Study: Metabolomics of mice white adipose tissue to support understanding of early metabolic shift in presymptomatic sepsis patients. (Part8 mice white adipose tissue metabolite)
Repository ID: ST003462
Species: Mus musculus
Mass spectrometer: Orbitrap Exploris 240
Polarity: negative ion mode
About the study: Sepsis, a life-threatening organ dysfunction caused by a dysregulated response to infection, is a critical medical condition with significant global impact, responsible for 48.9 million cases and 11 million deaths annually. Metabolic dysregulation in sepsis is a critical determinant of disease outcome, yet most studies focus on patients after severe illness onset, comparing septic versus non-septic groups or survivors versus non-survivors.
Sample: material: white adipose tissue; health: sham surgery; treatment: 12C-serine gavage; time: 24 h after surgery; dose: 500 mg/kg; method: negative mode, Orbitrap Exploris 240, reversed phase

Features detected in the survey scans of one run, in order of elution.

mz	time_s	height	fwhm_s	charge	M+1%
330.899	866	4.0e4	7	-	-
541.823	866	3.8e4	9	-	-
538.187	866	3.7e4	7	-	-
204.897	866	3.3e4	4	-	-
470.198	867	9.0e4	10	-	-
445.239	867	7.3e4	14	-	-
633.167	867	6.1e4	11	-	-
712.459	867	5.8e4	10	-	-
452.181	867	5.0e4	11	-	-
463.890	867	4.1e4	20	-	-
143.914	867	3.2e4	6	-	-
444.106	867	6.9e4	12	-	-
610.810	867	5.6e4	138	-	-
404.955	867	4.2e4	12	-	-
342.854	867	4.1e4	42	-	-
305.870	867	4.1e4	53	-	-
186.934	867	3.9e4	12	-	-
246.908	867	3.6e4	27	-	-
474.781	867	3.3e4	28	-	-
306.925	867	3.3e4	7	-	-
473.191	868	7.1e4	12	-	-
496.790	868	4.5e4	7	-	-
171.947	868	4.4e4	44	-	-
131.944	868	4.3e4	19	-	-
468.816	868	4.0e4	109	-	-
146.884	868	3.5e4	18	-	-
250.900	868	3.3e4	5	-	-
264.889	868	3.2e4	6	-	-
500.156	868	3.1e4	5	-	-
579.811	869	4.3e4	9	-	-
302.874	869	4.0e4	24	-	-
204.974	869	4.0e4	7	-	-
442.152	869	3.8e4	8	-	-
634.170	869	3.6e4	7	-	-
451.187	869	3.4e4	8	-	-
136.892	869	3.2e4	13	-	-
261.881	869	3.1e4	18	-	-
325.907	869	3.7e4	7	-	-
147.935	869	3.4e4	14	-	-
229.862	869	2.8e4	4	-	-
678.796	870	3.3e4	6	-	-
206.855	870	3.2e4	9	-	-
594.838	870	3.0e4	16	-	-
437.814	871	4.7e4	15	-	-
202.929	871	4.3e4	5	-	-
293.179	871	2.9e4	9	-	-
159.887	871	4.3e4	28	-	-
141.936	871	3.8e4	20	-	-
166.994	871	3.7e4	8	-	-
187.098	871	3.5e4	14	-	-
172.830	871	3.5e4	16	-	-
201.866	871	3.4e4	7	-	-
616.768	871	3.2e4	7	-	-
199.851	871	3.2e4	10	-	-
101.981	871	3.2e4	17	-	-
236.879	871	2.9e4	5	-	-
104.929	872	5.3e4	105	-	-
231.871	872	3.3e4	9	-	-
134.875	872	3.2e4	7	-	-
260.902	872	3.0e4	5	-	-
388.890	872	2.7e4	8	-	-
219.951	873	1.2e5	10	-	-
327.906	873	4.5e4	18	-	-
214.880	873	3.5e4	21	-	-
164.895	873	3.5e4	6	-	-
147.942	873	3.2e4	12	-	-
192.890	873	3.1e4	10	-	-
365.885	873	3.0e4	6	-	-
308.864	873	2.8e4	9	-	-
492.795	873	2.8e4	8	-	-
89.941	873	4.2e4	18	-	-
285.853	873	4.0e4	6	-	-
136.872	873	3.7e4	11	-	-
266.896	873	3.4e4	13	-	-
532.810	873	3.2e4	4	-	-
330.899	873	2.7e4	7	-	-
346.864	874	3.9e4	21	-	-
522.776	874	3.6e4	9	-	-
162.934	874	3.2e4	9	-	-
630.764	874	2.7e4	5	-	-
102.934	875	8.3e4	27	-	-
250.884	875	4.2e4	21	-	-
156.895	875	4.0e4	18	-	-
535.807	875	3.5e4	18	-	-
235.827	875	3.5e4	10	-	-
271.874	875	3.5e4	21	-	-
100.953	875	3.2e4	20	-	-
203.074	875	3.1e4	7	-	-
193.839	875	2.9e4	17	-	-
488.808	875	2.9e4	10	-	-
407.879	875	4.2e4	22	-	-
199.887	875	3.6e4	22	-	-
292.883	875	3.1e4	7	-	-
525.772	875	3.0e4	7	-	-
218.868	875	2.7e4	9	-	-
209.919	876	4.2e4	4	-	-
270.971	876	4.6e4	20	-	-
669.750	876	4.2e4	38	-	-
256.921	876	3.5e4	3	-	-
248.922	876	3.5e4	10	-	-
284.878	876	3.1e4	7	-	-
168.836	877	3.9e4	18	-	-
327.906	877	3.8e4	12	-	-
766.695	877	2.9e4	7	-	-
557.871	877	2.9e4	8	-	-
462.877	878	7.2e4	15	-	-
579.811	878	3.4e4	5	-	-
417.849	878	3.4e4	9	-	-
350.858	878	3.1e4	13	-	-
202.929	878	3.0e4	6	-	-
455.787	878	2.9e4	7	-	-
166.994	879	3.5e4	14	-	-
606.787	879	3.5e4	15	-	-
224.908	879	3.3e4	9	-	-
176.949	879	3.0e4	8	-	-
365.884	880	3.9e4	12	-	-
355.849	880	3.7e4	14	-	-
321.872	880	3.4e4	15	-	-
330.827	880	3.4e4	3	-	-
690.749	880	3.3e4	6	-	-
678.796	880	3.0e4	5	-	-
262.858	880	3.0e4	12	-	-
219.951	881	1.0e5	4	-	-
89.941	881	3.9e4	10	-	-
238.858	881	3.5e4	20	-	-
285.853	881	3.5e4	3	-	-
598.855	881	3.2e4	11	-	-
398.887	881	2.7e4	5	-	-
306.924	882	3.6e4	9	-	-
321.889	882	3.5e4	5	-	-
219.950	882	1.3e5	8	-	-
464.803	882	4.2e4	16	-	-
248.922	882	3.4e4	9	-	-
264.889	882	3.0e4	9	-	-
318.798	883	3.6e4	29	-	-
463.891	883	3.5e4	13	-	-
517.779	883	3.4e4	8	-	-
204.974	883	3.3e4	7	-	-
147.939	883	3.2e4	22	-	-
522.776	884	3.4e4	13	-	-
102.933	884	8.9e4	7	-	-
778.710	884	3.7e4	12	-	-
367.877	884	3.6e4	7	-	-
790.696	884	3.4e4	12	-	-
123.911	884	3.1e4	14	-	-
433.872	884	2.7e4	3	-	-
178.904	885	3.8e4	6	-	-
209.919	885	3.7e4	8	-	-
667.704	885	3.7e4	14	-	-
324.908	885	3.3e4	6	-	-
602.765	885	2.9e4	12	-	-
189.889	886	3.2e4	8	-	-
535.807	886	2.8e4	10	-	-
222.841	886	5.6e4	8	-	-
114.949	886	4.5e4	12	-	-
229.862	886	4.4e4	5	-	-
397.139	886	3.6e4	9	-	-
199.851	886	3.5e4	8	-	-
136.892	886	3.1e4	5	-	-
187.873	886	3.1e4	6	-	-
385.163	886	2.8e4	4	-	-
130.940	886	2.8e4	8	-	-
556.720	887	4.2e4	20	-	-
541.824	887	4.2e4	20	-	-
398.886	887	3.6e4	7	-	-
100.936	887	3.0e4	6	-	-
228.897	887	2.9e4	20	-	-
285.853	888	3.7e4	6	-	-
219.951	888	1.1e5	6	-	-
748.724	888	2.9e4	18	-	-
214.926	888	2.6e4	4	-	-
141.936	889	3.6e4	7	-	-
172.893	889	3.6e4	15	-	-
224.909	889	3.2e4	9	-	-
131.935	889	2.7e4	12	-	-
147.942	889	2.6e4	9	-	-
325.907	890	3.8e4	15	-	-
349.867	890	5.0e4	23	-	-
414.851	890	2.8e4	7	-	-
304.915	891	6.1e4	9	-	-
582.881	891	3.7e4	9	-	-
314.848	891	3.5e4	7	-	-
187.097	891	3.3e4	12	-	-
171.947	891	3.2e4	6	-	-
159.947	891	2.8e4	3	-	-
557.871	891	2.7e4	7	-	-
218.868	892	3.2e4	5	-	-
594.838	892	3.0e4	9	-	-
333.865	892	3.0e4	11	-	-
203.074	893	3.8e4	9	-	-
230.905	893	2.9e4	8	-	-
336.846	893	2.8e4	6	-	-
154.974	894	4.0e4	20	-	-
527.808	894	2.9e4	5	-	-
120.908	894	2.7e4	6	-	-
101.981	894	3.0e4	5	-	-
591.762	894	3.0e4	12	-	-
208.977	895	3.2e4	5	-	-
519.778	895	3.0e4	13	-	-
201.867	896	5.3e4	16	-	-
229.862	896	2.7e4	7	-	-
385.163	896	4.5e4	7	-	-
143.914	896	4.3e4	7	-	-
744.048	896	3.6e4	3	-	-
147.935	896	3.2e4	15	-	-
365.885	897	4.0e4	3	-	-
238.859	897	3.3e4	9	-	-
